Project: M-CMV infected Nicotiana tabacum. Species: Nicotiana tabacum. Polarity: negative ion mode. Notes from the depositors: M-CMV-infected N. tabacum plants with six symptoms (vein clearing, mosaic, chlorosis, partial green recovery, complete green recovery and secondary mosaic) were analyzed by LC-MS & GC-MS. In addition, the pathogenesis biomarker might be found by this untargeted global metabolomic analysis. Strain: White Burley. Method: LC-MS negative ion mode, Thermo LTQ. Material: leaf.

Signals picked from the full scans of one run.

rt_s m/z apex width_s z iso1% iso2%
127 688.3 1.9e3 3 1 47 -
127 337.0 1.8e3 3 - - -
127 295.8 1.8e3 2 - - -
127 315.3 1.5e3 2 - - -
127 358.9 1.1e3 2 - - -
127 236.0 8.1e2 2 - - -
128 267.1 1.3e3 4 - - -
128 337.2 1.1e3 4 - - -
128 329.1 1.0e3 4 - - -
128 836.9 7.8e2 1 - - -
128 263.0 1.4e3 2 - - -
129 401.1 1.2e3 2 - - -
129 471.2 1.2e3 1 - - -
129 314.1 8.0e2 1 - - -
129 188.1 4.8e3 2 - - -
129 349.2 2.6e3 2 1 24 -
129 231.1 1.3e3 5 - - -
129 259.1 1.1e3 8 - - -
129 272.1 8.0e2 4 - - -
129 428.5 7.9e2 2 - - -
129 307.9 3.4e3 3 - - -
129 201.2 2.9e3 3 - - -
129 529.2 2.1e3 2 1 33 -
129 856.8 9.6e2 2 - - -
129 322.0 7.8e2 4 - - -
130 455.3 4.0e3 2 1 46 -
130 244.1 2.7e3 2 - - -
130 516.7 2.6e3 2 - - -
130 646.9 2.2e3 3 - - -
130 834.5 2.2e3 1 - - -
130 452.3 1.6e3 2 - - -
130 331.2 1.3e3 2 - - -
130 370.1 1.2e3 3 - - -
130 279.4 9.2e2 4 - - -
130 240.1 8.5e2 4 - - -
130 300.2 7.3e2 17 - - -
130 653.4 7.2e2 3 - - -
130 647.7 4.4e3 3 - - -
130 624.0 4.2e3 2 - - -
130 292.1 3.6e3 2 1 25 -
130 248.2 1.8e3 4 - - -
130 858.5 1.7e3 3 1 39 -
130 230.2 1.7e3 3 - - -
130 262.1 1.4e3 2 - - -
130 246.2 1.4e3 8 - - -
130 266.0 1.3e3 5 - - -
130 446.2 1.1e3 3 - - -
130 268.0 9.3e2 2 - - -
130 279.9 9.2e2 2 - - -
130 381.2 8.6e2 2 - - -
130 854.8 7.7e2 1 - - -
131 438.3 3.6e3 2 - - -
131 454.1 2.9e3 2 - - -
131 222.2 2.4e3 3 - - -
131 302.0 2.2e3 2 - - -
131 321.1 9.4e2 6 - - -
131 271.2 8.7e2 10 - - -
131 409.1 8.8e2 5 - - -
131 412.2 7.7e2 2 - - -
131 437.5 7.4e2 3 - - -
132 335.1 8.2e2 3 - - -
132 287.1 7.3e2 2 - - -
132 386.3 2.9e3 2 1 22 -
132 288.2 1.1e3 3 - - -
132 373.1 1.0e3 7 1 35 -
132 314.2 8.9e2 3 - - -
132 644.3 7.4e2 2 - - -
133 245.1 4.6e3 2 - - -
133 423.1 2.6e3 2 1 25 -
133 514.4 7.7e2 7 - - -
133 242.1 9.8e2 4 - - -
133 547.2 8.8e2 2 1 32 -
133 297.3 8.0e2 6 - - -
134 222.7 5.3e3 26 - - -
134 111.0 2.3e3 3 - - -
134 411.2 1.2e3 2 - - -
134 403.2 9.6e2 4 - - -
134 383.0 7.3e2 3 - - -
134 160.2 1.8e3 7 - - -
134 438.1 1.1e3 2 - - -
135 159.0 4.5e3 4 - - -
135 357.1 2.0e3 2 - - -
135 265.1 1.3e3 5 - - -
135 365.2 9.6e2 3 - - -
135 798.2 8.8e2 4 - - -
135 512.8 7.7e2 1 - - -
135 345.0 7.2e2 5 - - -
136 389.1 1.2e3 3 - - -
136 263.1 1.1e3 4 - - -
136 821.0 9.9e2 1 - - -
136 222.3 2.5e3 3 - - -
136 417.3 2.4e3 3 - - -
136 361.2 1.3e3 6 - - -
137 277.2 1.1e3 3 - - -
137 319.3 1.1e3 4 - - -
137 493.3 7.1e2 6 - - -
137 390.1 3.4e3 2 - - -
137 407.3 2.9e3 2 1 25 28
137 350.3 2.5e3 1 - - -
137 431.2 2.2e3 2 - - -
137 737.1 2.2e3 2 - - -
137 391.2 1.7e3 2 - - -
137 467.9 1.6e3 1 - - -
137 404.2 1.6e3 2 - - -
137 406.1 1.5e3 2 - - -
137 414.1 1.4e3 3 - - -
137 454.0 1.3e3 1 - - -
137 270.2 1.2e3 2 - - -
137 759.0 1.1e3 3 1 58 -
137 258.9 1.1e3 8 - - -
137 415.2 9.4e2 4 - - -
137 315.0 9.2e2 10 - - -
137 736.5 9.1e2 4 - - -
138 367.5 4.8e3 4 - - -
138 268.2 2.5e3 2 - - -
138 218.1 1.8e3 2 - - -
138 429.2 1.4e3 4 - - -
138 415.0 8.0e2 4 - - -
138 337.2 5.8e3 2 1 24 -
138 336.3 3.6e3 2 - - -
138 321.2 2.2e3 2 - - -
138 592.0 2.1e3 3 - - -
138 388.3 1.3e3 2 - - -
138 385.0 1.2e3 6 - - -
138 398.9 1.1e3 2 - - -
138 330.2 8.5e2 3 - - -
139 513.2 1.7e3 11 - - -
139 316.9 8.4e2 4 - - -
139 292.2 7.9e2 4 - - -
139 156.3 1.8e3 12 - - -
139 455.1 1.6e3 2 - - -
139 529.3 7.9e2 9 - - -
140 215.1 5.7e3 2 1 16 -
140 393.3 2.6e3 2 1 31 -
140 307.1 6.2e3 2 1 23 -
140 250.9 1.8e3 11 - - -
140 491.1 1.5e3 4 - - -
140 264.3 1.5e3 4 - - -
140 629.4 8.7e2 3 - - -
141 784.3 2.8e3 1 1 35 -
141 361.2 1.1e3 2 - - -
141 333.2 9.9e2 3 - - -
141 539.3 8.8e2 2 - - -
141 261.0 8.6e2 5 - - -
141 535.7 8.2e2 4 - - -
141 265.1 3.5e3 2 - - -
141 417.3 2.3e3 2 - - -
141 82.5 1.7e3 2 - - -
141 479.1 1.4e3 3 - - -
141 416.4 8.7e2 8 - - -
141 272.3 8.7e2 4 - - -
141 536.3 8.5e2 3 - - -
142 236.7 3.3e3 14 - - -
142 605.1 1.3e3 2 1 61 -
142 418.3 1.1e3 2 - - -
142 480.3 8.4e2 6 - - -
142 530.3 7.5e2 5 - - -
142 548.4 8.2e2 3 - - -
143 387.2 9.6e2 3 - - -
143 567.4 1.0e3 2 - - -
143 377.2 8.0e2 7 - - -
143 692.2 7.2e2 3 - - -
144 390.0 3.8e3 2 1 42 28
144 737.0 3.1e3 1 - - -
144 431.0 2.2e3 2 1 28 -
144 160.3 2.1e3 9 - - -
144 106.2 2.0e3 33 - - -
144 356.2 1.8e3 2 - - -
144 414.0 1.7e3 3 1 38 -
144 471.2 1.6e3 2 - - -
144 429.2 1.5e3 2 - - -
144 759.2 1.4e3 2 - - -
144 206.2 1.2e3 5 - - -
144 451.4 9.1e2 3 - - -
144 351.1 2.4e3 2 - - -
144 429.8 1.9e3 3 - - -
144 406.1 1.6e3 2 - - -
144 404.2 1.3e3 2 - - -
144 371.2 1.2e3 2 - - -
144 428.2 9.4e2 3 - - -
144 447.2 7.7e2 14 - - -
144 322.9 3.9e3 2 - - -
144 359.1 1.2e3 8 - - -
145 363.2 1.4e3 4 - - -
145 321.2 1.4e3 5 - - -
145 140.1 8.3e2 20 - - -
146 111.1 2.8e3 16 - - -
146 440.4 9.0e2 1 - - -
146 278.7 8.9e2 6 - - -
146 317.3 7.6e2 13 - - -
146 383.1 7.2e2 5 - - -
146 236.2 1.4e3 2 - - -
146 441.3 9.4e2 3 - - -
147 433.3 1.3e3 3 - - -
147 446.1 1.0e3 2 - - -
147 314.3 8.4e2 7 - - -
147 336.4 8.0e2 4 - - -
147 819.1 4.7e3 3 1 44 16
147 486.2 2.7e3 3 1 44 26
147 409.3 1.1e3 2 - - -
